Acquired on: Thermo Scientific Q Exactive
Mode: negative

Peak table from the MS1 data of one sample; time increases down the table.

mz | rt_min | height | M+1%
249.987 | 13.30 | 7.8e4 | -
195.089 | 13.30 | 7.5e4 | -
334.177 | 13.30 | 6.0e4 | -
159.023 | 13.30 | 4.3e4 | -
245.997 | 13.30 | 4.0e4 | -
116.934 | 13.32 | 3.7e4 | -
203.028 | 13.34 | 1.2e5 | -
96.991 | 13.37 | 7.4e4 | -
245.075 | 13.39 | 3.6e5 | 8
144.028 | 13.39 | 1.6e5 | -
223.985 | 13.39 | 1.2e5 | -
159.086 | 13.39 | 8.3e4 | -
159.971 | 13.39 | 6.1e4 | -
245.967 | 13.39 | 5.9e4 | -
279.997 | 13.39 | 5.8e4 | -
267.058 | 13.39 | 4.4e4 | -
131.046 | 13.39 | 3.9e4 | -
290.119 | 13.42 | 3.8e5 | -
278.001 | 13.42 | 3.3e5 | -
253.042 | 13.42 | 8.0e4 | -
203.960 | 13.42 | 6.0e4 | -
248.013 | 13.42 | 5.5e4 | -
105.032 | 13.42 | 5.4e4 | -
202.003 | 13.42 | 4.4e4 | -
262.025 | 13.42 | 3.8e4 | -
186.038 | 13.44 | 3.9e5 | 5
188.018 | 13.44 | 7.4e4 | -
92.975 | 13.44 | 7.4e4 | -
130.034 | 13.44 | 5.8e4 | -
275.024 | 13.44 | 4.9e4 | -
219.976 | 13.44 | 4.3e4 | -
108.029 | 13.44 | 4.1e4 | -
123.989 | 13.44 | 4.0e4 | -
189.013 | 13.46 | 3.5e5 | -
208.020 | 13.46 | 1.5e5 | -
320.048 | 13.46 | 5.3e4 | -
159.993 | 13.46 | 4.9e4 | -
145.070 | 13.46 | 4.9e4 | -
166.036 | 13.46 | 4.8e4 | -
90.971 | 13.49 | 2.2e5 | -
104.069 | 13.49 | 1.9e5 | -
104.002 | 13.49 | 1.8e5 | -
300.193 | 13.49 | 1.8e5 | 18
203.023 | 13.49 | 1.6e5 | -
156.895 | 13.49 | 1.3e5 | -
236.971 | 13.49 | 7.5e4 | -
333.059 | 13.49 | 5.9e4 | -
102.020 | 13.49 | 4.5e4 | -
132.030 | 13.49 | 4.5e4 | -
268.042 | 13.49 | 4.4e4 | -
132.982 | 13.51 | 2.8e5 | -
240.871 | 13.51 | 2.3e5 | -
162.893 | 13.51 | 2.1e5 | -
202.026 | 13.51 | 1.5e5 | -
237.871 | 13.51 | 1.5e5 | -
160.893 | 13.51 | 1.5e5 | -
238.870 | 13.51 | 1.5e5 | -
159.894 | 13.51 | 1.4e5 | -
234.872 | 13.51 | 1.3e5 | -
242.873 | 13.51 | 9.8e4 | -
141.071 | 13.51 | 9.1e4 | -
161.894 | 13.51 | 8.5e4 | -
158.893 | 13.51 | 8.3e4 | -
231.982 | 13.51 | 8.1e4 | -
236.871 | 13.51 | 7.8e4 | -
239.871 | 13.51 | 7.8e4 | -
130.135 | 13.51 | 7.4e4 | -
116.035 | 13.51 | 7.2e4 | -
202.029 | 13.51 | 6.8e4 | -
116.112 | 13.51 | 5.3e4 | -
133.051 | 13.51 | 3.9e4 | -
129.056 | 13.54 | 4.2e5 | -
101.024 | 13.54 | 2.9e5 | -
242.080 | 13.54 | 2.8e5 | -
77.015 | 13.54 | 2.4e5 | -
164.895 | 13.54 | 7.8e4 | -
234.976 | 13.56 | 1.9e5 | -
226.103 | 13.56 | 6.4e4 | -
171.006 | 13.56 | 5.4e4 | -
131.083 | 13.56 | 4.1e4 | -
112.999 | 13.56 | 4.0e4 | -
118.927 | 13.58 | 2.4e5 | -
194.993 | 13.58 | 7.9e4 | -
126.031 | 13.58 | 6.4e4 | -
97.931 | 13.58 | 3.7e4 | -
114.934 | 13.61 | 4.3e5 | -
104.070 | 13.61 | 7.2e4 | -
130.040 | 13.61 | 7.1e4 | -
194.994 | 13.61 | 6.2e4 | -
132.900 | 13.61 | 6.1e4 | -
195.051 | 13.61 | 4.8e4 | -
173.082 | 13.61 | 4.1e4 | -
407.090 | 13.63 | 1.7e5 | -
194.819 | 13.63 | 7.1e4 | -
116.032 | 13.73 | 3.9e4 | -
280.043 | 13.75 | 6.0e4 | -
141.071 | 13.78 | 7.6e4 | -
95.011 | 13.78 | 5.7e4 | -
151.985 | 13.78 | 4.9e4 | -
278.981 | 13.82 | 2.5e5 | -
